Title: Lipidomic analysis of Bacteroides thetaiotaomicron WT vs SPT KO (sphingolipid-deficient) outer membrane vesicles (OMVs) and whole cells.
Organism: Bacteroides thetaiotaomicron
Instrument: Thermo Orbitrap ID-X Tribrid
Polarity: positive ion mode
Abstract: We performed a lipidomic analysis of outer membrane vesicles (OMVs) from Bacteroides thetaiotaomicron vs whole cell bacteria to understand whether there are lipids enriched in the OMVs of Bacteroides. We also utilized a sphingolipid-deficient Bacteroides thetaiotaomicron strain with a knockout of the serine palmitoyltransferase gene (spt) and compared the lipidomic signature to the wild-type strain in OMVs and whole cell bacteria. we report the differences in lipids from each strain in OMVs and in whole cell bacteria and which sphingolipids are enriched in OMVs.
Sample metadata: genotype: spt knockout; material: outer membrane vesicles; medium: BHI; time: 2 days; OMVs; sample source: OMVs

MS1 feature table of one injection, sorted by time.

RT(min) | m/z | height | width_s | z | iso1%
4.08 | 271.227 | 7.6e4 | 2 | - | -
4.08 | 293.209 | 6.8e4 | 2 | - | -
4.09 | 317.157 | 2.1e5 | 3 | 1 | 12
4.09 | 358.272 | 1.3e5 | 2 | - | -
4.09 | 413.230 | 1.1e5 | 2 | - | -
4.09 | 336.290 | 9.5e4 | 2 | - | -
4.09 | 297.204 | 6.8e4 | 3 | - | -
4.10 | 267.172 | 4.1e5 | 2 | 1 | 11
4.10 | 324.251 | 3.7e5 | 2 | 1 | 20
4.10 | 887.408 | 8.8e4 | 3 | 2 | 81
4.10 | 302.269 | 2.9e5 | 2 | 1 | 17
4.10 | 273.185 | 2.7e5 | 2 | 1 | 16
4.10 | 339.251 | 1.3e5 | 2 | - | -
4.10 | 424.327 | 5.9e4 | 3 | - | -
4.10 | 409.131 | 5.7e4 | 2 | - | -
4.11 | 383.204 | 2.7e5 | 2 | 1 | 19
4.11 | 361.222 | 1.7e5 | 2 | - | -
4.11 | 313.274 | 1.1e5 | 2 | 1 | 19
4.11 | 259.154 | 6.4e4 | 2 | - | -
4.11 | 268.264 | 6.0e4 | 4 | - | -
4.11 | 281.247 | 5.4e4 | 2 | - | -
4.11 | 280.263 | 5.3e4 | 2 | 1 | 29
4.12 | 329.317 | 1.2e5 | 2 | 1 | 26
4.12 | 240.269 | 4.0e5 | 3 | 1 | 14
4.12 | 372.242 | 3.7e5 | 2 | 1 | 20
4.12 | 360.347 | 2.9e5 | 2 | 1 | 24
4.12 | 386.258 | 2.5e5 | 3 | 1 | 23
4.12 | 440.230 | 2.0e5 | 2 | 1 | 25
4.12 | 650.320 | 1.5e5 | 2 | 2 | 52
4.12 | 454.245 | 1.3e5 | 3 | 1 | 21
4.12 | 702.494 | 9.2e4 | 4 | 1 | 48
4.12 | 896.696 | 8.7e4 | 4 | 1 | 60
4.12 | 226.253 | 8.4e4 | 2 | - | -
4.12 | 394.224 | 7.8e4 | 2 | - | -
4.12 | 516.216 | 7.4e4 | 2 | - | -
4.12 | 508.217 | 7.3e4 | 2 | - | -
4.12 | 522.233 | 6.6e4 | 2 | - | -
4.12 | 677.497 | 5.8e4 | 4 | - | -
4.12 | 502.200 | 5.8e4 | 3 | - | -
4.12 | 610.436 | 5.6e4 | 2 | - | -
4.12 | 584.203 | 5.4e4 | 3 | - | -
4.12 | 648.505 | 5.3e4 | 2 | - | -
4.12 | 626.192 | 5.1e4 | 2 | - | -
4.13 | 291.253 | 1.5e5 | 4 | 1 | 17
4.13 | 366.285 | 7.6e4 | 3 | - | -
4.13 | 410.311 | 6.9e4 | 2 | - | -
4.13 | 406.293 | 6.5e4 | 3 | - | -
4.14 | 335.279 | 2.4e5 | 4 | 1 | 20
4.14 | 352.306 | 1.3e5 | 4 | 1 | 22
4.14 | 454.338 | 7.0e4 | 2 | - | -
4.14 | 489.109 | 6.6e4 | 7 | - | -
4.14 | 930.425 | 5.9e4 | 2 | 2 | 90
4.14 | 330.300 | 5.5e4 | 2 | - | -
4.15 | 267.195 | 3.4e5 | 7 | - | -
4.15 | 371.241 | 2.9e5 | 2 | - | -
4.15 | 307.188 | 2.3e5 | 7 | 1 | 16
4.15 | 249.185 | 1.5e5 | 7 | 1 | 20
4.15 | 391.141 | 1.4e5 | 6 | - | -
4.15 | 329.170 | 1.2e5 | 5 | 1 | 19
4.15 | 595.539 | 1.0e5 | 3 | 1 | 44
4.15 | 405.156 | 8.0e4 | 7 | 1 | 17
4.15 | 498.364 | 6.7e4 | 2 | - | -
4.15 | 475.093 | 6.6e4 | 7 | - | -
4.15 | 298.238 | 6.4e4 | 6 | - | -
4.15 | 542.390 | 5.4e4 | 2 | - | -
4.15 | 376.342 | 5.3e4 | 3 | - | -
4.15 | 414.285 | 1.2e5 | 2 | - | -
4.15 | 386.209 | 8.3e4 | 2 | - | -
4.15 | 313.120 | 5.2e4 | 3 | - | -
4.16 | 370.332 | 2.4e5 | 3 | 1 | 33
4.16 | 469.277 | 1.4e5 | 2 | - | -
4.16 | 316.285 | 6.6e4 | 3 | - | -
4.17 | 502.338 | 2.3e5 | 2 | 1 | 27
4.17 | 273.206 | 1.7e5 | 2 | 1 | 19
4.17 | 355.179 | 9.8e4 | 5 | - | -
4.17 | 324.251 | 9.1e4 | 3 | - | -
4.17 | 367.246 | 8.8e4 | 3 | - | -
4.17 | 413.123 | 8.6e4 | 7 | - | -
4.17 | 295.188 | 6.7e4 | 3 | - | -
4.17 | 467.127 | 5.2e4 | 6 | - | -
4.17 | 300.290 | 3.3e5 | 4 | 1 | 17
4.17 | 546.364 | 2.1e5 | 2 | 1 | 29
4.17 | 590.390 | 1.7e5 | 2 | - | -
4.17 | 277.216 | 1.4e5 | 3 | 1 | 27
4.17 | 498.400 | 1.3e5 | 3 | 1 | 29
4.17 | 295.227 | 1.1e5 | 3 | 1 | 19
4.17 | 327.253 | 1.1e5 | 3 | - | -
4.17 | 670.538 | 1.0e5 | 2 | - | -
4.17 | 814.521 | 1.0e5 | 2 | - | -
4.17 | 634.416 | 1.0e5 | 2 | 1 | 30
4.17 | 453.369 | 9.8e4 | 2 | 1 | 21
4.17 | 517.081 | 8.0e4 | 6 | - | -
4.17 | 343.188 | 7.6e4 | 2 | - | -
4.17 | 268.199 | 5.8e4 | 6 | - | -
4.17 | 383.174 | 5.7e4 | 5 | - | -
4.17 | 382.190 | 5.6e4 | 5 | - | -
4.17 | 819.476 | 5.4e4 | 2 | - | -
4.17 | 437.206 | 5.2e4 | 2 | - | -
4.17 | 443.277 | 5.1e4 | 2 | - | -
4.18 | 693.338 | 1.5e5 | 2 | 2 | 74
